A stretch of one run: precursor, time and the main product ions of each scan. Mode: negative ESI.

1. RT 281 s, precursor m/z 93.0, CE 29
#m/z	Rel. Int.
71.9	1
72.9	1
92.8	100

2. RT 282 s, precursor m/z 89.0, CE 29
#m/z	Rel. Int.
70.9	1
88.7	100

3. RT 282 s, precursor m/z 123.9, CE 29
#m/z	Rel. Int.
59.7	7
61.7	76
79.1	16
79.8	35
90.7	14
92.0	3
104.9	6
123.9	100

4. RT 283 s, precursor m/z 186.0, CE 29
#m/z	Rel. Int.
90.9	19
91.9	21
92.9	20
115.9	19
121.9	14
122.8	14
123.9	30
124.9	29
135.9	9
140.9	18
145.8	17
146.9	44
147.9	33
165.2	17
165.9	27
166.9	100
167.9	41
186.1	14

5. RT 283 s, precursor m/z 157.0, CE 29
#m/z	Rel. Int.
112.9	1
139.1	1
157.0	100

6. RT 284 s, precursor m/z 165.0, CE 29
#m/z	Rel. Int.
73.8	24
74.7	23
75.8	11
86.7	20
92.8	21
100.0	12
100.8	26
101.9	30
120.8	31
131.8	20
132.9	39
135.6	31
136.9	100
146.8	74
148.0	12
149.0	79
149.8	12
164.8	41

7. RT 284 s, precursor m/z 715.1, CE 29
#m/z	Rel. Int.
671.2	100

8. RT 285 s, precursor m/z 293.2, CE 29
#m/z	Rel. Int.
221.1	36
236.1	100

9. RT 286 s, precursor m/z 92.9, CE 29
#m/z	Rel. Int.
72.0	1
92.8	100

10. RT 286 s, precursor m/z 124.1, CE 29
#m/z	Rel. Int.
59.8	10
61.7	48
68.9	3
79.5	60
80.8	3
90.8	11
96.7	12
104.7	7
106.9	3
123.9	100

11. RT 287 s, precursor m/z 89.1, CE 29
#m/z	Rel. Int.
70.9	1
88.8	100

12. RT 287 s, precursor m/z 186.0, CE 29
#m/z	Rel. Int.
89.7	7
90.7	15
91.8	16
92.7	13
115.7	13
116.9	7
121.9	10
123.0	10
123.9	24
125.0	21
141.0	17
146.0	11
147.0	35
147.9	33
149.0	10
165.9	33
166.9	100
168.0	40

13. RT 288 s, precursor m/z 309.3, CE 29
#m/z	Rel. Int.
171.1	6
201.0	3
227.1	7
273.2	4
291.2	100
292.2	11

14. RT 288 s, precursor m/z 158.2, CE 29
#m/z	Rel. Int.
112.9	1
114.9	2
128.9	1
158.1	100

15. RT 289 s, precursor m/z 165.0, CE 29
#m/z	Rel. Int.
73.7	35
74.7	22
75.8	10
86.9	14
92.9	30
99.6	11
100.9	27
101.8	36
102.7	20
120.9	36
131.9	18
132.9	51
136.0	37
136.9	100
146.9	83
148.8	84
149.9	14
164.9	53

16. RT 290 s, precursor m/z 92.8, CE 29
#m/z	Rel. Int.
73.9	1
92.7	100

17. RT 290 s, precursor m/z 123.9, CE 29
#m/z	Rel. Int.
59.8	7
61.7	38
69.1	2
79.6	29
90.8	12
96.9	2
104.8	5
123.8	100

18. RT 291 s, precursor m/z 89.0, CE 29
#m/z	Rel. Int.
87.9	18
88.8	100

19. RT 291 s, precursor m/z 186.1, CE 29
#m/z	Rel. Int.
89.7	14
90.8	14
91.8	24
92.8	18
115.8	21
116.9	16
121.9	18
122.9	18
123.9	38
125.0	39
135.0	12
141.0	17
147.0	49
147.9	36
165.8	36
166.9	100
167.9	69
185.9	13

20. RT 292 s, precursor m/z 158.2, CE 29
#m/z	Rel. Int.
96.9	1
114.6	3
128.9	1
139.0	1
158.1	100

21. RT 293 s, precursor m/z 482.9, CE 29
#m/z	Rel. Int.
142.9	10
160.9	15
178.9	100
277.2	4
320.9	3
447.3	9

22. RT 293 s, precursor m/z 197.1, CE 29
#m/z	Rel. Int.
153.0	42
178.9	100

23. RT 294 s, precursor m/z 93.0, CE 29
#m/z	Rel. Int.
92.1	10
92.8	100

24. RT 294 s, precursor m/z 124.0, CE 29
#m/z	Rel. Int.
59.8	4
61.8	36
77.9	2
79.6	31
80.9	3
90.8	12
96.7	11
104.0	2
104.8	12
107.0	2
123.9	100

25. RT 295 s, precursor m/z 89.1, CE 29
#m/z	Rel. Int.
87.9	14
88.8	100

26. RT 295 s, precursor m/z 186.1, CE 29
#m/z	Rel. Int.
91.0	19
91.7	19
92.9	18
115.8	15
116.8	12
121.8	13
122.8	15
123.9	33
124.9	48
140.9	16
145.8	12
146.9	50
147.9	39
149.0	14
155.0	11
165.9	30
166.9	100
167.9	65

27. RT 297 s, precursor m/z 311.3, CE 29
#m/z	Rel. Int.
139.1	5
170.9	9
193.1	15
211.1	11
292.2	11
293.2	100
294.2	20

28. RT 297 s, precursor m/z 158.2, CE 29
#m/z	Rel. Int.
112.8	1
114.8	1
158.0	100

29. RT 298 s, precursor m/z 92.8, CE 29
#m/z	Rel. Int.
72.9	1
92.9	100

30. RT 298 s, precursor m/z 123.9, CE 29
#m/z	Rel. Int.
59.8	4
61.8	48
79.5	33
90.8	16
103.7	3
104.9	7
123.9	100

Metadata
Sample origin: Nicotiana tabacum
Sample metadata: strain: White Burley; method: LC-MS negative ion mode, Thermo LTQ; material: leaf
Dataset: M-CMV infected Nicotiana tabacum
